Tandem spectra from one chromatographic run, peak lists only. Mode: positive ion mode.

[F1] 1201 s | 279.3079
strong (>30%): 149.149 219.130
medium (5-30%): 201.149 205.119 251.077
weak (<5%): 184.179 223.054

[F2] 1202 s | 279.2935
strong (>30%): 149.144 219.138
medium (5-30%): 201.065 205.145 261.080
weak (<5%): 191.023 233.096 240.242

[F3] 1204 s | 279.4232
strong (>30%): 219.113
medium (5-30%): 149.171 201.120 205.141 261.244
weak (<5%): 215.180

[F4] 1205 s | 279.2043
strong (>30%): 149.105 219.128
medium (5-30%): 173.179 201.125 205.068 233.282 261.175
weak (<5%): 199.102 205.241

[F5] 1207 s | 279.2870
strong (>30%): 149.090 205.057 219.118
medium (5-30%): 201.094 223.172
weak (<5%): 173.086 191.027 237.086 261.086

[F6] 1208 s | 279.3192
strong (>30%): 149.115 219.143
medium (5-30%): 201.112 205.126

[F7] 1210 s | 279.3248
strong (>30%): 219.125
medium (5-30%): 149.139 201.059 205.119

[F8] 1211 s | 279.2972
strong (>30%): 149.115 219.126
medium (5-30%): 201.133 204.839 205.136
weak (<5%): 237.180

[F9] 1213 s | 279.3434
strong (>30%): 149.152 219.158
medium (5-30%): 201.122 205.188

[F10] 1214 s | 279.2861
strong (>30%): 219.138
medium (5-30%): 149.115 201.126 205.126

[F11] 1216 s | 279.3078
strong (>30%): 149.092 219.110
medium (5-30%): 201.135 205.124
weak (<5%): 204.769 223.211 260.237 270.179

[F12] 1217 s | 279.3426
strong (>30%): 149.139 219.135
medium (5-30%): 201.147 205.121 261.167
weak (<5%): 173.086 197.054 209.148 261.330

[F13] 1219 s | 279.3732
strong (>30%): 149.134 219.113
medium (5-30%): 201.102 205.148
weak (<5%): 243.062 247.179 261.205

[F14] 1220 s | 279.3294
strong (>30%): 149.098 219.112
medium (5-30%): 191.126 201.113 205.167 261.136

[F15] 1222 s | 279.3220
strong (>30%): 149.136 219.173
medium (5-30%): 201.109 205.140
weak (<5%): 163.148

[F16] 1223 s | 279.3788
strong (>30%): 149.125 219.136
medium (5-30%): 201.157 205.096
weak (<5%): 215.143 223.093

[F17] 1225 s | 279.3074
strong (>30%): 149.146 219.127
medium (5-30%): 167.187 201.121 205.176 223.119
weak (<5%): 187.148

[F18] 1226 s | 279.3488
strong (>30%): 149.094 219.124
medium (5-30%): 201.084 205.163
weak (<5%): 191.117 223.146

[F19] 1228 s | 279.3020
strong (>30%): 149.145 219.139
medium (5-30%): 201.121 205.213

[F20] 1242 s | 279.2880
strong (>30%): 149.134 201.179 219.124
medium (5-30%): 205.141 261.275
weak (<5%): 191.200 220.242 240.180

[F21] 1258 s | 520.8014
strong (>30%): 184.134 502.427
medium (5-30%): 503.426

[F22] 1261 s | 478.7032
strong (>30%): 337.354 460.377
medium (5-30%): 263.273 338.309
weak (<5%): 245.276 306.372 417.254 461.325

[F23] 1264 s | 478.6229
strong (>30%): 337.384 460.349
medium (5-30%): 263.266 461.367
weak (<5%): 338.301

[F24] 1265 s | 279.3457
strong (>30%): 149.095 219.162
medium (5-30%): 197.054 201.123 205.168 261.319
weak (<5%): 242.148

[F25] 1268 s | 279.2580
strong (>30%): 219.095
medium (5-30%): 149.138 201.110 205.060

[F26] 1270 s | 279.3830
strong (>30%): 219.134
medium (5-30%): 149.126 175.180 201.113 205.031 261.156
weak (<5%): 187.023 213.179

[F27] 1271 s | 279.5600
strong (>30%): 219.112
medium (5-30%): 149.115 201.121 205.115
weak (<5%): 261.215

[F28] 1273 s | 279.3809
strong (>30%): 219.124
medium (5-30%): 149.118 201.171 205.174

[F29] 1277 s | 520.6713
strong (>30%): 184.152 502.411
medium (5-30%): 503.431

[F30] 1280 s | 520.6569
strong (>30%): 502.438
medium (5-30%): 184.157 503.398
weak (<5%): 443.378 503.523

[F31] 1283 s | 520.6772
strong (>30%): 184.162 502.432
medium (5-30%): 503.402

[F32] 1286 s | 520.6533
strong (>30%): 184.165 502.408
medium (5-30%): 503.425
weak (<5%): 185.108

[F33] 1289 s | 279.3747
strong (>30%): 149.088 219.109
medium (5-30%): 173.165 201.160 204.989 233.227
weak (<5%): 261.203

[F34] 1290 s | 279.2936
strong (>30%): 149.107 219.097
medium (5-30%): 201.152
weak (<5%): 205.158 261.158

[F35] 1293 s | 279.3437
strong (>30%): 219.135
medium (5-30%): 149.128 201.132 205.133
weak (<5%): 242.179

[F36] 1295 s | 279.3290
strong (>30%): 149.110 219.107
medium (5-30%): 201.141 205.117
weak (<5%): 191.119 243.023 261.304

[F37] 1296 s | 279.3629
strong (>30%): 149.130 219.159
medium (5-30%): 201.130 205.137
weak (<5%): 179.211 191.148

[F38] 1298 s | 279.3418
strong (>30%): 149.101 219.123
medium (5-30%): 159.127 201.127 205.122
weak (<5%): 261.167

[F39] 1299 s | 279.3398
strong (>30%): 149.121 219.136
medium (5-30%): 201.177

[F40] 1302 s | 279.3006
strong (>30%): 149.122 219.137
medium (5-30%): 189.055 201.144 205.153 261.115
weak (<5%): 255.992 273.992

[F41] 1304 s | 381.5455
strong (>30%): 197.173 199.101 215.200 225.189 243.164 261.225
medium (5-30%): 145.157 157.185 163.139 169.176 171.193 173.160 181.151 187.207 201.191 233.155 275.236 363.302

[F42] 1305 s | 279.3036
strong (>30%): 149.109 205.102 219.118
medium (5-30%): 173.149 201.190 261.187

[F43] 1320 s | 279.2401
strong (>30%): 219.096
medium (5-30%): 149.146 201.123 205.160

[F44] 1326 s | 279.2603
strong (>30%): 149.122 219.135
medium (5-30%): 201.118 205.120

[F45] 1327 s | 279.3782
strong (>30%): 205.125 219.127
medium (5-30%): 149.125 201.062

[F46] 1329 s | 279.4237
strong (>30%): 149.110 219.138
medium (5-30%): 205.156
weak (<5%): 201.071 261.274

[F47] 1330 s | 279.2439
strong (>30%): 149.104 219.109
medium (5-30%): 201.092 205.136
weak (<5%): 191.160

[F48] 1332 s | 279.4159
strong (>30%): 219.111
medium (5-30%): 149.111 201.114 205.068
weak (<5%): 223.162 233.148 261.203

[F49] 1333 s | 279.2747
strong (>30%): 149.099 219.123
medium (5-30%): 201.085 205.089 261.185
weak (<5%): 173.148

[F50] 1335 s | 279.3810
strong (>30%): 219.109
medium (5-30%): 149.117 201.186 205.171 238.086

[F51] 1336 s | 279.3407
strong (>30%): 149.105 219.149
medium (5-30%): 201.139 205.134 238.898
weak (<5%): 237.836

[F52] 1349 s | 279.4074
strong (>30%): 219.135
medium (5-30%): 149.123 201.178 205.103 223.175

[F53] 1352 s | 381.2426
strong (>30%): 197.193 215.178 225.146 243.157 261.172 275.187
medium (5-30%): 163.168 169.174 171.209 179.186 181.135 187.181 199.231 201.202 205.211 233.190 247.205 293.206

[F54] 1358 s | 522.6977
strong (>30%): 184.158 504.480
medium (5-30%): 505.407
weak (<5%): 185.177

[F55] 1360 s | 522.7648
strong (>30%): 184.135 504.457
medium (5-30%): 505.474

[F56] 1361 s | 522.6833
strong (>30%): 184.178 504.460
medium (5-30%): 505.476

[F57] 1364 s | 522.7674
strong (>30%): 184.133 504.442
medium (5-30%): 505.466

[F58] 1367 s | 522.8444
strong (>30%): 184.163 504.435
medium (5-30%): 185.141 505.419

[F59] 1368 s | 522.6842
strong (>30%): 184.158 504.446
medium (5-30%): 505.427

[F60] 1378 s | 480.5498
strong (>30%): 339.367 462.357
medium (5-30%): 419.348
weak (<5%): 265.304 308.355

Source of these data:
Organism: Chlosyne lacinia
Preparation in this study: Freeze-dried samples extracted with MeOH:H2O 7:3 with hydrocortisone internal standard; C18 column, water/acetonitrile with 0.1% formic acid gradient; Bruker amaZon SL ion trap, positive mode.
Material: larvae
Method: positive mode, ion trap
Extract: methanol:water 7:3
Title: C.lacinia e T. diversifolia
Tags: LC-MS, Chlosyne lacinia, Tithonia diversifolia
